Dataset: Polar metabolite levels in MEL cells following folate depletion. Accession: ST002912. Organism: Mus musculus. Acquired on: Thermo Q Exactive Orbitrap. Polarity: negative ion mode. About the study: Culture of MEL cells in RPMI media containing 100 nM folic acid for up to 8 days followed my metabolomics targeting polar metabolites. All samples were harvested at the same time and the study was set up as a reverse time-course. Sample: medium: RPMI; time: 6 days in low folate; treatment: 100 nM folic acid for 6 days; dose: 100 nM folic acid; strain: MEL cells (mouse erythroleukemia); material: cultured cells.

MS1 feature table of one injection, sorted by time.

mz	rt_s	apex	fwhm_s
398.969	724	3.2e4	16
542.929	726	1.9e5	12
264.943	726	1.7e5	16
417.023	726	1.4e5	14
518.958	726	1.3e5	14
125.900	726	1.1e5	14
560.941	726	9.9e4	12
502.437	726	7.2e4	8
542.890	726	7.1e4	16
137.941	726	3.5e4	16
166.015	726	2.9e4	26
252.960	728	4.3e5	16
200.994	728	3.0e5	16
240.978	728	2.9e5	14
259.951	728	2.6e5	14
501.936	728	2.6e5	9
359.990	728	2.5e5	14
535.885	728	1.9e5	14
158.926	728	1.8e5	14
111.020	728	1.8e5	19
267.439	728	1.8e5	12
282.954	728	1.5e5	12
392.905	728	1.3e5	14
526.912	728	1.3e5	21
174.938	728	1.1e5	16
512.926	728	1.1e5	10
522.942	728	9.7e4	9
304.983	728	8.5e4	12
500.962	728	8.1e4	8
966.939	728	6.1e4	9
586.937	728	5.7e4	14
398.957	728	5.3e4	14
120.743	728	5.3e4	12
988.914	728	4.6e4	9
253.464	728	4.0e4	9
515.927	728	3.6e4	9
93.035	728	3.5e4	12
257.968	728	3.1e4	23
513.423	728	2.6e4	12
505.434	730	3.9e4	10
